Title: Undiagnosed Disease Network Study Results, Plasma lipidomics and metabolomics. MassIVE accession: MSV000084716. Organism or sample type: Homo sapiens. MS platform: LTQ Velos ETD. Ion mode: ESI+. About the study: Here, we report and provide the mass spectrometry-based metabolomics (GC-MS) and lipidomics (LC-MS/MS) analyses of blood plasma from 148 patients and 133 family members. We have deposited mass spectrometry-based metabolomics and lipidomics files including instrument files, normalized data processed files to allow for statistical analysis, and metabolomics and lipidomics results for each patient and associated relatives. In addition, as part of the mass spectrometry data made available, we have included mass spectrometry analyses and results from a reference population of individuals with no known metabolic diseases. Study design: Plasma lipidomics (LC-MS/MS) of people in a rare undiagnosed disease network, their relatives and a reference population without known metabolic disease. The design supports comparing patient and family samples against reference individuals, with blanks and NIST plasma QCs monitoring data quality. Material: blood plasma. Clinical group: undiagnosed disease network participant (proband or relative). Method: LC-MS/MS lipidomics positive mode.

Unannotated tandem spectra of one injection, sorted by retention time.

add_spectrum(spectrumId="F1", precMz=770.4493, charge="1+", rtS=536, mz=[613.300,669.325,683.344,685.509,692.449,702.560,707.317,710.646,711.440,712.537,735.661,738.492,751.674,752.629], intensity=[21.7,74.8,23.9,100.0,23.2,29.3,53.2,30.7,23.7,56.8,20.9,18.4,17.2,56.5])

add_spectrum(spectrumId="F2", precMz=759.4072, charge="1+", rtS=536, mz=[127.015,184.073,227.067,241.063,245.094,283.265,363.171,401.208,406.919,419.234,575.351,613.252,691.323,701.354], intensity=[16.0,53.7,57.7,11.4,9.0,9.1,11.2,100.0,8.3,12.8,51.2,8.9,11.4,25.0])

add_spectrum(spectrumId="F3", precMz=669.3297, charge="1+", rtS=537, mz=[181.026,227.047,245.093,283.109,313.120,339.170,353.187,369.182,383.198,501.143,557.206,613.268,669.331], intensity=[17.8,3.3,7.9,12.5,31.6,3.0,3.3,100.0,3.3,4.1,53.6,92.9,45.2])

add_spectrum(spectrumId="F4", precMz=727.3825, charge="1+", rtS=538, mz=[343.216,361.442,416.290,627.503,637.218,667.604,669.400,681.664,685.266,709.527], intensity=[11.5,6.1,6.4,6.2,3.2,22.2,100.0,4.7,9.0,14.4])

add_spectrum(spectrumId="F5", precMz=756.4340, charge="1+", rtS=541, mz=[613.282,658.444,662.363,669.297,670.438,671.263,680.274,697.345,698.480,707.314,713.509,737.514,738.707], intensity=[12.2,5.4,3.2,100.0,4.6,7.8,4.3,12.5,5.0,3.3,6.6,7.4,7.0])

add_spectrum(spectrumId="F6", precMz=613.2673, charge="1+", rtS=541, mz=[181.026,189.031,195.042,227.047,245.094,283.109,313.120,369.182,501.143,557.206,613.268], intensity=[7.6,4.5,3.1,5.4,9.3,13.1,100.0,33.3,8.9,84.9,41.4])

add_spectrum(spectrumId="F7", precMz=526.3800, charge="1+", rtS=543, mz=[104.107,105.110,184.073,185.077,186.077,508.366,526.377], intensity=[41.1,12.1,100.0,35.7,22.5,10.5,28.0])

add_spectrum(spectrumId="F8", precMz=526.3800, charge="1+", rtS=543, mz=[183.982,184.985,185.984,506.322,507.325,508.294], intensity=[30.5,11.5,6.3,4.1,62.1,100.0])

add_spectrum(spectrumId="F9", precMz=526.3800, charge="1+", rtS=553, mz=[104.107,105.110,184.073,185.077,186.077,508.366,526.376], intensity=[43.7,15.1,100.0,38.6,27.0,12.5,32.9])

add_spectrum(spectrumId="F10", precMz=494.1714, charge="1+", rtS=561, mz=[271.183,277.240,278.036,316.107,357.979,363.272,436.228,445.152,452.408,458.238,471.237,476.123,477.304,485.536], intensity=[8.7,7.2,11.6,8.3,9.5,5.9,6.3,15.7,8.6,23.3,5.8,100.0,28.1,15.4])

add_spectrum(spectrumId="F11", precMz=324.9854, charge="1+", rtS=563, mz=[137.132,193.099,193.914,205.081,213.165,225.152,251.209,255.237,265.229,279.265,283.265,289.251,306.323,307.298], intensity=[19.6,15.1,12.1,11.0,11.1,27.4,25.1,15.9,49.1,19.0,11.1,13.7,16.3,100.0])

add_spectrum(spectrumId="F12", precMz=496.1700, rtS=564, mz=[104.132,183.957,446.902,478.309,479.326], intensity=[3.1,39.3,3.7,100.0,24.3])

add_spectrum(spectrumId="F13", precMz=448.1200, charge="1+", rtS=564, mz=[147.065,149.045,150.043,151.041,225.045,227.039,326.984,327.985,342.018,343.015,344.015,360.028,361.026,362.026], intensity=[10.1,28.0,12.2,13.9,5.7,6.0,5.9,7.6,22.3,42.8,100.0,15.9,29.1,71.9])

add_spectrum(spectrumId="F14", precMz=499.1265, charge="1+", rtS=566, mz=[123.038,283.014,351.294,365.236,369.138,415.107,425.217,439.293,463.378,464.228,467.297,480.238,481.468,482.274], intensity=[3.1,5.8,3.6,6.1,7.4,3.5,4.3,5.4,4.7,3.7,9.6,8.5,30.1,100.0])

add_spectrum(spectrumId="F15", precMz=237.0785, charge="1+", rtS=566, mz=[104.057,121.064,137.112,139.118,150.057,164.020,179.167,180.885,191.177,195.033,201.182,205.076,209.167,219.233], intensity=[47.5,10.4,10.4,9.6,8.8,7.3,23.4,17.9,9.2,10.3,6.6,14.7,13.5,100.0])

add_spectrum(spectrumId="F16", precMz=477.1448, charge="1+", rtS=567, mz=[137.138,164.956,269.079,357.112,415.431,417.140,419.166,421.186,430.760,431.369,441.365,458.187,459.246,460.230], intensity=[4.7,6.4,6.1,14.9,4.8,21.4,12.4,6.7,6.1,5.4,11.9,13.3,100.0,25.1])

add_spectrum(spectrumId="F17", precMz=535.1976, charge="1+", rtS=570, mz=[457.316,461.194,467.374,475.290,477.223,485.311,489.347,499.401,503.386,516.324,517.351,518.173,526.759,527.397], intensity=[7.5,8.7,7.2,12.9,7.8,9.7,9.9,20.2,14.4,27.3,78.9,7.1,100.0,13.0])

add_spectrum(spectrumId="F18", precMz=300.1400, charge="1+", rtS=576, mz=[95.108,100.095,100.907,167.119,168.080,195.241,199.088,210.252,240.299,241.186,254.268,258.110,282.238,283.237], intensity=[7.4,16.2,10.9,7.8,18.9,11.7,22.7,8.7,42.4,15.1,9.4,18.2,40.9,100.0])

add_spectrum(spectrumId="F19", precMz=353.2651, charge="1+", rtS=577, mz=[109.035,111.055,123.101,127.019,137.043,151.092,191.154,230.159,265.287,293.333,295.272,307.329,317.372,335.261], intensity=[25.6,12.9,31.8,12.7,18.3,31.9,12.9,55.9,13.7,16.0,14.6,14.2,30.4,100.0])

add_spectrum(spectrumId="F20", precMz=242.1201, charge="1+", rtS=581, mz=[98.056,122.033,166.096,182.071,183.169,189.120,196.174,199.963,205.917,207.207,210.157,214.127,224.184,225.082], intensity=[13.4,5.3,6.5,51.1,17.9,16.1,28.9,15.8,15.6,7.1,5.5,15.1,100.0,79.6])

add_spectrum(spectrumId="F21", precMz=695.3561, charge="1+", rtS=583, mz=[457.239,537.283,565.458,597.500,609.885,610.943,613.694,621.426,635.443,637.430,660.321,676.425,677.402,678.577], intensity=[39.5,24.2,26.3,35.7,53.8,31.6,24.0,38.4,61.9,63.2,39.8,29.2,100.0,63.1])

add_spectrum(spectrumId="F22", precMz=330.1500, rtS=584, mz=[186.096,187.024,207.057,244.997,253.148,254.725,258.216,268.267,269.331,270.210,272.060,295.188,312.296,313.194], intensity=[16.8,6.0,100.0,6.5,5.2,5.7,8.4,39.9,17.7,11.5,12.6,10.8,24.6,29.8])

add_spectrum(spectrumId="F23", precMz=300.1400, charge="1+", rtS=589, mz=[168.045,176.128,207.855,226.157,237.057,240.178,254.037,255.112,256.194,264.123,281.319,282.110,283.095,284.064], intensity=[7.6,17.1,10.0,12.4,21.0,29.8,9.7,11.7,10.3,8.9,17.7,82.1,100.0,12.0])

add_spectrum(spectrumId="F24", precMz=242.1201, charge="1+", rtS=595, mz=[80.901,135.065,137.124,142.179,170.026,182.173,184.169,206.038,207.008,210.263,212.125,223.270,224.234,225.229], intensity=[7.8,7.1,7.7,7.1,7.4,50.1,6.0,19.2,11.6,7.3,8.9,11.2,100.0,47.1])

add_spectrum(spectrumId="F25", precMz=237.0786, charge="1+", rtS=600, mz=[99.093,104.091,105.087,109.014,113.128,146.948,171.195,172.033,177.188,179.208,191.213,205.152,218.232,219.166], intensity=[8.0,74.5,21.6,10.9,10.9,8.1,11.6,8.7,8.3,15.8,23.5,11.7,37.5,100.0])

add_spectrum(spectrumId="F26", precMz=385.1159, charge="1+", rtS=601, mz=[146.092,149.045,163.060,181.071,237.079,281.051,297.045,299.061,385.117], intensity=[5.3,10.7,100.0,17.3,5.3,24.4,4.7,16.1,3.5])

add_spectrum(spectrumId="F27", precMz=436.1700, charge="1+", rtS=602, mz=[163.060,165.057,237.079,238.080,239.076,387.115], intensity=[15.2,8.6,82.4,27.4,100.0,4.6])

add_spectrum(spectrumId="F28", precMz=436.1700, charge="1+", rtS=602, mz=[237.013,238.049,239.029,386.179,387.054,418.885], intensity=[9.7,5.0,15.0,5.1,100.0,26.4])

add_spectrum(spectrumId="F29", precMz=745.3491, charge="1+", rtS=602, mz=[133.086,133.179,184.073,185.076,245.092,347.107,385.115,387.146,401.209,445.210,562.408,575.171,631.235,687.295], intensity=[10.7,4.4,100.0,6.3,6.6,22.5,5.2,9.5,12.4,6.5,6.7,6.8,21.1,14.1])

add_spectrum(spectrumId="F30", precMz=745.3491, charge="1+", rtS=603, mz=[184.084,401.271,445.194,609.189,647.348,660.011,685.526,686.456,687.296,689.293,701.292,726.563,727.543,728.568], intensity=[16.2,11.2,17.3,4.7,3.9,5.7,17.5,10.3,100.0,5.6,4.2,9.7,52.3,32.3])
